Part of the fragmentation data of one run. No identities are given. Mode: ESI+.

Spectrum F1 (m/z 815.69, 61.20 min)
         MZ  Height [%]
   184.0706         100
   185.0450          27
   186.0614           8
   630.6129           3
   797.7598          31

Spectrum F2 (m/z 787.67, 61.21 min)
         MZ  Height [%]
   184.0886         100
   646.6779          13
   769.7807          18

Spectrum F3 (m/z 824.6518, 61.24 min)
         MZ  Height [%]
   184.0607         100
   454.5190           9
   455.5221           6
   683.7027          66
   765.6597          13
   795.4952           3
   806.2474           2
   807.1112           9
   807.7400          12

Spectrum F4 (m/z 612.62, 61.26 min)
         MZ  Height [%]
   284.3153           6
   312.3537           7
   340.4163           5
   355.0478           6
   356.2087           5
   357.1743           9
   440.5030           8
   468.5453           9
   496.5835          11
   510.5625          11
   524.6412          13
   538.6503          15
   550.7338           6
   552.6740          15
   566.6730          14
   576.6941           4
   594.7343         100
   595.6135           6

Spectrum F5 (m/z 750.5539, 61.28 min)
         MZ  Height [%]
   184.0577         100
   185.0556          18
   186.0948           6
   364.3761           4
   626.7171          15
   649.7778           3
   663.4091          10
   732.7476           5
   733.7576           4

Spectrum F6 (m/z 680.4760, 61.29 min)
         MZ  Height [%]
   311.2768          36
   324.3914           6
   394.3769           6
   427.5018           8
   568.5219           9
   595.7773           7
   617.6911           9
   619.7350          16
   620.7618           8
   622.7703           6
   623.6220          22
   624.5059          50
   627.7444           6
   644.7246           8
   645.6470          17
   662.7335         100
   663.6775          68
   671.4536           7

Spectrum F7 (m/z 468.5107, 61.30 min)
         MZ  Height [%]
   269.3311          72
   301.3551          40
   328.9585          47
   338.3847         100

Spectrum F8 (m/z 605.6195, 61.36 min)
         MZ  Height [%]
   137.1234          15
   139.1516          10
   151.1528          33
   153.1714          11
   165.1406          17
   179.1969          13
   193.1923          29
   207.2091          10
   265.3001          16
   267.2847           6
   543.7064           7
   545.6630           8
   549.6088          13
   559.6442           8
   561.7480          11
   569.6856          39
   587.6822         100
   588.6447          30

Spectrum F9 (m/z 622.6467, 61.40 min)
         MZ  Height [%]
    95.0848          11
   109.1001           9
   123.1161          12
   137.1316           5
   294.3145           6
   296.2923           5
   296.3298           7
   300.3252          11
   310.3093           5
   324.3615           9
   352.3576           6
   356.3839           4
   366.3716           6
   368.3871           5
   566.4763           6
   587.5760           3
   604.6375          29
   622.6472         100

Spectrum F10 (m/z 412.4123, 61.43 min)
         MZ  Height [%]
   338.4118          10
   382.4023           2
   384.3910         100
   385.1240           4
   412.4106          89

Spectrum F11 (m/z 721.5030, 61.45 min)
         MZ  Height [%]
   184.0953         100
   185.2245          15
   309.2204           7
   353.3353          10
   371.1459          18
   535.3986           7
   580.5593          17
   606.6130           9
   662.7032          10
   663.7644          36
   665.5776          16
   675.7285          15
   676.8442          34
   685.5843           8
   686.7853          18
   703.1366          47
   703.8378          92
   704.7437          56

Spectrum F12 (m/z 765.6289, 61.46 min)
         MZ  Height [%]
   102.1271           4
   116.1064         100
   123.1163          12
   142.1220           6
   198.1844           6
   368.3506          35
   394.3665           4
   450.4286           4
   481.3621           2
   568.4543           3
   690.5643           6
   765.6314          85

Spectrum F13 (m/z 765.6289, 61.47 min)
         MZ  Height [%]
   198.1145          10
   311.2982           7
   316.2243           9
   368.3658         100
   394.3714           9
   406.3953           3
   426.4681           2
   450.4374           9
   481.3642          85
   568.4780          33
   580.5624           7
   667.6309           2
   690.5734          67
   709.5942           3
   733.6173           4
   746.9880           3
   747.7103           6

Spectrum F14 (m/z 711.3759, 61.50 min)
         MZ  Height [%]
   319.3069          22
   336.3353           3
   337.3201         100
   337.9625           2
   339.9985          27
   370.4008           3
   565.6339           3
   587.6530           2
   655.5502          10
   666.5509           3
   692.8964          11
   694.1835          89

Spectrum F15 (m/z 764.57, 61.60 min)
         MZ  Height [%]
   102.1271          23
   124.9990           2
   184.0725         100
   185.0760          27
   186.0764          10
   294.3138           2

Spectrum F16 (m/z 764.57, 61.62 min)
         MZ  Height [%]
   184.0607          29
   185.0212           6
   368.2255           6
   424.4765           3
   465.5139           5
   491.5096           4
   493.4857           5
   575.6417           5
   579.6080         100
   623.5406           4
   690.7581           5
   704.7549           6
   706.7774           6
   708.6824           4
   729.7645           5
   745.8959           7
   746.8232          20
   747.8338          17

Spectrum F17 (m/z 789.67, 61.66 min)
         MZ  Height [%]
   184.0661         100
   185.0536          22
   186.0323           6
   604.5908           7
   770.8682           2
   771.7977          20

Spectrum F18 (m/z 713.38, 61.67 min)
         MZ  Height [%]
   294.3642          15
   319.3821          21
   337.3079          65
   338.3807          47
   339.3877          48
   342.1105          27
   439.3996          29
   440.4448          22
   467.7111          14
   468.5414          14
   524.6487          16
   538.5836          14
   657.5696          12
   676.8646          23
   677.7677          25
   694.6782          22
   695.7964         100
   696.4918          79

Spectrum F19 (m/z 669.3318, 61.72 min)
         MZ  Height [%]
   283.2904          25
   284.2371           6
   295.2286          81
   311.3319          26
   312.3430           5
   339.9872          27
   468.5561           3
   557.5480           5
   567.5374           2
   609.6993           3
   611.6328           8
   612.5874          62
   613.5075          86
   633.7930           3
   649.4960           2
   650.8088          29
   651.6832          73
   652.3541         100

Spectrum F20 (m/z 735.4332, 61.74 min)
         MZ  Height [%]
   184.0556           4
   322.0307          25
   361.3994          34
   379.4072         100
   716.9879           4
   718.3623          48

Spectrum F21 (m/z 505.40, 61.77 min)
         MZ  Height [%]
   109.0746           5
   123.1447           6
   127.1203           4
   137.1331           6
   139.1139           4
   151.1320          13
   165.1382           4
   193.2490          12
   235.2471           6
   281.2503           3
   393.4481           3
   421.4810           4
   447.5429           5
   449.4573           4
   459.5599           4
   469.5015          10
   486.7010          12
   487.5663         100

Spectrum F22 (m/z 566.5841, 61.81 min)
         MZ  Height [%]
   239.2363           3
   267.2672         100
   268.2708          22
   295.2986           3
   296.3298           4
   300.3251           5
   310.3092           3
   548.5746           4
   549.5781           2
   566.5851          83

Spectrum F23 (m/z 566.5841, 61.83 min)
         MZ  Height [%]
   267.3366         100
   268.3228          25
   300.3645          11
   548.6793           9
   549.6696          13

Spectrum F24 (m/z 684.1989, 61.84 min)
         MZ  Height [%]
   147.0649           9
   149.0442          26
   207.0315           9
   221.0834          43
   223.0628           6
   225.0420          23
   239.0939          13
   266.9981          10
   281.0501          18
   285.0083          15
   299.0605          10
   341.0162         100
   355.0686          64
   359.0270          65
   400.9828          15
   418.9928           4
   429.0866          36
   475.0005           8

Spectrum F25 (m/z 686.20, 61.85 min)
         MZ  Height [%]
   149.0442          45
   221.0835          66
   223.0789          21
   225.0424          36
   281.0501          23
   341.0163          94
   342.0168          54
   343.0142         100
   355.0687          58
   356.0691          33
   357.0663          68
   359.0271          59
   360.0276          38
   361.0244          67
   402.9812          20
   429.0866          25
   430.0881          19
   431.0853          51

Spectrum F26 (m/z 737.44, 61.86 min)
         MZ  Height [%]
   265.2708           3
   322.0110          15
   323.0234          13
   324.0132          21
   361.3840          25
   362.3999          16
   363.3838          20
   379.3980          79
   380.3903          38
   381.4106          57
   591.5942           2
   613.7210           2
   681.6885           2
   702.4855           2
   718.0876           2
   719.0658          15
   720.3383         100

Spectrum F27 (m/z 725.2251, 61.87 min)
         MZ  Height [%]
   323.3488          18
   333.3294          18
   339.9437          23
   351.4113          46
   364.2913          25
   365.3481          12
   425.3638          10
   451.4850          10
   578.7300           9
   603.7841           9
   627.1392          12
   666.6999          13
   667.7429          11
   668.6582          29
   669.6891          98
   706.8264          50
   707.7603         100
   708.5683          74

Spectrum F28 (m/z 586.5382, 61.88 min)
         MZ  Height [%]
   245.2136           5
   285.2635           7
   313.2414          66
   341.4195           7
   371.4525           7
   408.4582          37
   468.5437          14
   469.5664          80
   505.6544           6
   512.5623           5
   523.5696          25
   530.4547           6
   550.5783           6
   551.5488          67
   554.6156           5
   567.7576          12
   568.6264         100
   569.5280          55

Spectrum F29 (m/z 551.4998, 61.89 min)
         MZ  Height [%]
   123.1023           9
   125.1218           4
   137.1108           9
   139.1217           2
   151.1304           6
   165.1836           5
   211.2303           6
   221.2101           9
   239.2266          89
   267.2651           5
   295.3448           3
   495.3102         100
   496.3128           2
   515.5383           2
   532.6049           5
   533.5816          17
   534.5559          14

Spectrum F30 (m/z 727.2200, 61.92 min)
         MZ  Height [%]
   259.9449          19
   357.3975          11
   400.4432          11
   411.1945          14
   416.3885          10
   428.4488          11
   475.3759          19
   588.6809          25
   596.5928          31
   614.7004          17
   625.5281          12
   669.8444          17
   670.7581          14
   671.5529          43
   702.2043          13
   708.9333          82
   709.9031         100
   710.8388          12

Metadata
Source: Homo sapiens
MS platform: LTQ Orbitrap Velos
Material: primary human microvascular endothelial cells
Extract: MPLEx chloroform phase (lipids)
Method: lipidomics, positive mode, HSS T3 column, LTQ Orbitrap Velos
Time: 48 h
Treatment: icMERS-CoV infection
Dataset: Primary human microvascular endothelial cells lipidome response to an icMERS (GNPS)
